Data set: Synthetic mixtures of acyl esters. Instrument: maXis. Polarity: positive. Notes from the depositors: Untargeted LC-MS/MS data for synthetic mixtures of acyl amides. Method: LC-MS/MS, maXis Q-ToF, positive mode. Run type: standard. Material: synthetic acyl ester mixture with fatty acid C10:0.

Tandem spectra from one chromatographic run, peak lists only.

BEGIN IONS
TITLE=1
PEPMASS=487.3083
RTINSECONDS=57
159.120 64
161.131 63
169.102 39
199.148 51
213.167 67
227.143 43
245.157 57
259.171 50
337.255 99
355.264 999
356.268 300
373.272 143
374.279 54
431.276 40
END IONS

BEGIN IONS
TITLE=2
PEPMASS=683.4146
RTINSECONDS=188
209.076 48
247.208 71
683.407 999
END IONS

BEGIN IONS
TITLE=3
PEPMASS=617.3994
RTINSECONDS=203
159.040 64
217.117 999
218.121 118
331.186 618
332.190 114
455.990 27
475.996 30
477.988 40
540.006 111
558.015 52
END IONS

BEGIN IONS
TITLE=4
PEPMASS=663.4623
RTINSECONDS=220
251.091 54
624.130 60
663.468 999
END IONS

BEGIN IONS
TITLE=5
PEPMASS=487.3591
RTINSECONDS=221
169.086 27
487.360 999
END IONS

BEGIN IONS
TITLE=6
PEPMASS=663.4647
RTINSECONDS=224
273.144 53
663.467 999
END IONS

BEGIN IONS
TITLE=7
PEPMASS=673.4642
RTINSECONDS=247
187.070 60
217.117 999
218.120 122
359.217 719
360.220 149
END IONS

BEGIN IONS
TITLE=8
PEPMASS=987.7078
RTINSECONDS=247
217.117 223
218.122 22
359.217 999
360.221 184
361.223 24
END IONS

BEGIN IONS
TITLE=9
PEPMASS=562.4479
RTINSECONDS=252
159.117 145
185.131 103
199.146 153
209.132 264
213.164 185
227.142 302
227.179 107
229.158 89
295.239 96
319.243 454
337.253 656
338.255 186
354.280 999
355.283 254
END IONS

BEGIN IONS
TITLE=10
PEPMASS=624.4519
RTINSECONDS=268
393.972 21
455.987 22
475.995 29
477.989 50
540.007 118
558.017 41
622.029 999
END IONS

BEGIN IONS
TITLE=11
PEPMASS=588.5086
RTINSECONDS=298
151.037 49
357.230 38
392.314 38
588.508 999
END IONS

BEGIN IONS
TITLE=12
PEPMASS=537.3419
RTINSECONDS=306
149.098 36
193.083 53
251.125 586
252.130 53
309.206 255
310.207 65
365.194 234
423.273 415
424.275 176
535.322 91
537.340 999
END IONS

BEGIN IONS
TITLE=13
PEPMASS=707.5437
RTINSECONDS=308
351.137 39
351.251 999
352.253 166
353.119 34
353.159 53
353.194 22
353.258 51
355.137 23
355.171 30
379.280 238
380.287 64
END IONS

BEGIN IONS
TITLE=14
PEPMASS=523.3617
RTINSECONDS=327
179.071 56
181.081 45
195.100 46
197.115 67
269.137 42
295.150 57
349.233 385
350.237 71
353.230 197
354.235 75
391.283 81
421.233 47
521.306 65
523.361 999
END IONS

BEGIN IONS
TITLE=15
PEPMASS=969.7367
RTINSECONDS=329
427.282 142
428.284 45
599.428 999
600.432 354
601.434 99
END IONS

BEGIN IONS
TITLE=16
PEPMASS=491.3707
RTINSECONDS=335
321.237 110
446.368 51
488.366 53
489.348 65
489.392 103
491.370 999
END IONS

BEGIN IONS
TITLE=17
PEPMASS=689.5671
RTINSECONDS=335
197.076 44
235.136 47
519.436 51
687.390 44
689.570 999
END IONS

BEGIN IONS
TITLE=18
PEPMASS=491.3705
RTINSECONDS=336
321.237 48
488.367 60
489.324 79
489.361 103
491.370 999
END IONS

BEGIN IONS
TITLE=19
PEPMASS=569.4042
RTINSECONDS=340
165.091 40
179.069 41
181.081 60
197.080 49
209.080 56
223.095 44
249.106 49
397.270 272
398.270 110
569.412 999
END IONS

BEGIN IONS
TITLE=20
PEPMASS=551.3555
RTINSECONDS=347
165.050 25
181.085 24
193.084 22
217.113 24
251.126 124
265.141 565
266.144 99
309.206 210
379.211 354
380.213 85
423.271 255
424.278 63
549.454 22
551.356 999
END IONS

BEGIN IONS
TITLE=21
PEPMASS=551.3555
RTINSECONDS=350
195.066 761
209.082 725
211.098 831
223.090 955
237.113 707
290.138 814
291.151 716
297.132 981
298.353 999
309.130 920
353.226 716
381.226 990
462.283 814
549.417 920
END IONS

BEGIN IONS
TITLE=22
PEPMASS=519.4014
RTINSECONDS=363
195.098 27
250.178 27
321.240 108
405.298 28
461.319 27
517.367 277
517.440 38
519.404 999
END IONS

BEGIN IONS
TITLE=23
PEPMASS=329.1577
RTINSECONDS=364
197.076 41
326.342 445
327.345 999
END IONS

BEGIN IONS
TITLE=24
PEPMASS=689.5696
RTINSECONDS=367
193.079 32
221.108 34
237.111 53
265.110 37
449.357 43
519.435 42
686.539 53
687.393 37
687.475 57
687.520 42
689.568 999
END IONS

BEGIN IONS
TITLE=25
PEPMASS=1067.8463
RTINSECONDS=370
453.210 36
455.314 26
469.328 127
470.330 43
641.476 999
642.482 453
643.479 128
1065.824 20
END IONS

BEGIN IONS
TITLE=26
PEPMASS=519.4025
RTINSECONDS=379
181.083 77
195.099 89
209.079 196
221.153 75
298.345 80
323.254 189
327.227 162
485.366 105
516.444 126
517.241 120
517.310 121
517.371 999
517.463 249
519.399 538
END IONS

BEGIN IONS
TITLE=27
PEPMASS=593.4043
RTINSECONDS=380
155.067 16
251.125 98
252.128 16
269.137 101
307.189 478
308.191 97
309.202 122
310.206 22
421.256 368
422.260 91
423.272 317
424.275 76
590.437 19
593.403 999
END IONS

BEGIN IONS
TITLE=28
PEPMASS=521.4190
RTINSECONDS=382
179.068 90
195.098 265
199.169 168
249.111 92
295.113 88
349.161 112
349.199 102
465.222 103
485.358 430
486.357 253
518.372 216
519.399 479
519.471 87
521.415 999
END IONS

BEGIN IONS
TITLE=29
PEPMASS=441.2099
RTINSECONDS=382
149.133 393
163.146 554
169.159 999
187.167 732
193.082 360
195.098 501
197.078 513
209.077 388
219.213 513
237.220 460
268.264 561
286.277 315
295.156 289
439.376 370
END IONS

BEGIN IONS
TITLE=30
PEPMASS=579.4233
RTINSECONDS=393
161.133 153
163.148 144
175.148 110
199.170 189
209.153 105
215.181 154
261.186 133
289.219 107
371.294 999
372.297 322
576.417 136
576.458 137
577.462 144
579.427 555
END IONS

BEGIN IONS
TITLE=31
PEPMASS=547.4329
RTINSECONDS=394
150.136 111
163.147 92
179.068 107
207.136 87
223.094 131
237.108 107
267.124 93
279.119 91
291.231 93
293.133 120
298.346 219
372.310 118
545.404 999
547.430 471
END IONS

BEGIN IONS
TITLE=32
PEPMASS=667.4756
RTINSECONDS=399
181.081 57
209.071 56
221.112 75
241.047 273
269.142 57
295.153 88
343.216 56
495.329 696
496.336 249
497.343 78
664.470 115
665.346 70
665.446 97
667.477 999
END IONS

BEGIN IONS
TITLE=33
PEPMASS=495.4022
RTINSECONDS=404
156.137 11
170.156 10
173.152 9
177.093 6
181.085 14
205.084 7
212.203 8
324.327 276
325.332 47
326.337 8
342.337 318
343.341 57
495.402 999
END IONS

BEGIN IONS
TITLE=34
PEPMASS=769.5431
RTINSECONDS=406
197.078 42
209.076 47
237.110 38
249.110 35
253.141 31
281.099 35
295.151 50
341.157 39
597.408 253
598.418 135
611.429 31
767.533 32
767.605 53
769.554 999
END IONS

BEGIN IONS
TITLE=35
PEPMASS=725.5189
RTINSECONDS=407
181.084 11
283.118 10
283.153 16
325.164 10
553.371 475
554.374 148
555.371 35
723.401 13
723.484 11
723.542 11
725.519 999
END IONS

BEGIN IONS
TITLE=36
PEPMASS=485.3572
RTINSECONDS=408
149.132 116
181.084 165
193.081 87
209.076 145
217.116 999
218.120 212
223.096 110
233.232 121
237.111 112
241.068 83
267.120 82
279.155 94
313.215 175
408.425 175
END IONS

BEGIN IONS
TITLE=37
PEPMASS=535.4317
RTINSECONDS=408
165.090 25
181.083 37
221.149 23
309.205 144
337.236 501
338.239 114
363.199 31
363.252 999
364.255 246
365.259 54
493.389 36
532.390 99
533.371 54
533.413 72
END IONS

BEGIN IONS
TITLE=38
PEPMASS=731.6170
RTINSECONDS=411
179.068 61
181.083 34
237.110 44
255.121 37
255.149 38
421.325 39
573.488 116
574.489 39
689.568 61
728.548 59
729.527 94
731.614 999
END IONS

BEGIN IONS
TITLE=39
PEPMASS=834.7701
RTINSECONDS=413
181.087 20
295.156 31
323.147 70
324.151 32
325.162 22
349.344 24
469.326 21
469.413 21
486.431 309
487.437 148
488.436 27
535.396 79
563.425 31
834.770 999
END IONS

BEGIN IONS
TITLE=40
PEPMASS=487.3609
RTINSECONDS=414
209.077 44
237.108 26
255.115 23
485.333 24
487.361 999
END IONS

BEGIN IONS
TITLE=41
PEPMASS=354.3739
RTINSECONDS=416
179.065 24
181.084 57
294.144 28
352.308 26
354.374 999
END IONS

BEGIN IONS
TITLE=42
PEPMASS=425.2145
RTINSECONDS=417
149.135 64
163.148 999
164.152 57
181.085 58
181.159 650
182.160 51
193.084 67
195.099 55
199.170 307
209.079 52
235.128 55
365.151 49
423.185 59
425.219 50
END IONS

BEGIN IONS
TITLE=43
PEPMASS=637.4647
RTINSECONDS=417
307.188 66
309.203 58
337.236 73
349.237 182
350.237 61
423.273 72
463.297 156
465.318 268
479.335 62
505.350 150
634.459 113
635.364 49
635.450 999
637.462 69
END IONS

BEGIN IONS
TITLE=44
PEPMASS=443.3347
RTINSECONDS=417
149.133 36
159.137 46
163.147 115
181.087 43
181.157 55
182.163 28
183.065 25
197.078 45
199.169 79
205.198 43
235.129 26
251.129 23
255.230 24
443.334 999
END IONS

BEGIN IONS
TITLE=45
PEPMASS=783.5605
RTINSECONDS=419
165.049 51
165.089 47
181.085 47
209.075 47
221.113 63
239.093 53
437.444 117
611.422 524
612.418 163
613.428 102
781.522 155
783.569 999
END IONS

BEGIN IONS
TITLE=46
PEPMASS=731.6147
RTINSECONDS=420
197.154 91
199.168 105
255.117 60
265.105 35
427.204 31
435.337 30
463.377 32
573.481 67
728.570 32
729.577 58
731.617 999
END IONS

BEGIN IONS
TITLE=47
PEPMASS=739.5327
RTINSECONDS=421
237.106 21
253.106 17
567.385 392
568.390 136
569.383 15
737.495 87
739.534 999
END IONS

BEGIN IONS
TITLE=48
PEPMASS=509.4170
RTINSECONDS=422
153.053 34
156.139 57
193.078 34
221.113 33
324.327 162
327.203 34
336.327 516
337.328 168
338.341 100
339.340 41
342.336 168
343.338 57
506.338 33
509.418 999
END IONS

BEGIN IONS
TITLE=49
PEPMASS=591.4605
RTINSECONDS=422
149.131 25
175.149 31
275.200 31
339.269 28
357.279 160
358.282 56
399.327 128
400.327 37
435.347 141
436.344 44
449.361 355
450.364 104
589.430 169
591.459 999
END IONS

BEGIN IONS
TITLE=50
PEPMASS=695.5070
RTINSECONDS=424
523.361 549
524.362 146
525.369 31
693.477 33
695.507 999
END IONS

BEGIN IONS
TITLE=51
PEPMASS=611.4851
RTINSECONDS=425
181.084 120
197.076 57
221.119 40
239.093 41
253.105 69
253.142 42
255.113 40
291.157 44
323.129 41
329.158 47
339.179 49
489.392 52
609.371 62
611.486 999
END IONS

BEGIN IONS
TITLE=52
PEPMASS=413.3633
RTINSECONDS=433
181.087 629
209.078 976
217.105 622
237.107 991
251.125 810
411.238 999
END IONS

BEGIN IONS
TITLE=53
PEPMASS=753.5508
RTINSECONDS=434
193.082 8
379.283 17
567.383 13
581.403 377
582.405 148
583.405 26
751.524 38
753.550 999
END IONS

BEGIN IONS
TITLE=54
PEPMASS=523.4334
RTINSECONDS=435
156.138 20
170.153 24
173.154 32
184.170 21
212.202 22
352.358 951
353.361 246
354.361 21
523.434 999
END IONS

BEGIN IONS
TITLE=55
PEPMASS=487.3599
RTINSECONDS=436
197.077 20
275.251 17
287.257 21
293.177 18
485.349 20
487.361 999
END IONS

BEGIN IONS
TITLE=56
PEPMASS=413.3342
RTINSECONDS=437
147.117 645
151.112 515
161.138 496
181.084 502
197.076 775
209.078 999
215.179 992
339.277 527
END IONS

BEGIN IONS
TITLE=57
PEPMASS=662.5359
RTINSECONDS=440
181.082 65
193.082 67
293.138 68
329.154 76
377.267 94
479.336 68
491.338 127
492.341 84
493.349 999
494.357 225
495.271 65
496.267 65
659.596 78
660.594 70
END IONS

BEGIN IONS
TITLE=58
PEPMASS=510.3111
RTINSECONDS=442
170.156 17
248.164 591
249.168 74
250.175 12
338.344 42
339.345 31
356.356 15
371.286 25
398.187 48
399.194 20
508.585 19
510.311 999
END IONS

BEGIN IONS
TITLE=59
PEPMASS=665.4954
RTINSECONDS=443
197.076 57
209.077 47
309.131 43
321.202 30
323.149 46
349.231 43
377.270 61
423.277 63
491.333 155
492.342 40
493.351 141
494.352 59
663.476 999
665.492 276
END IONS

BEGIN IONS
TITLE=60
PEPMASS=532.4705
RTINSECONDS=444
155.142 7
181.085 11
360.323 65
361.328 26
530.428 8
532.471 999
END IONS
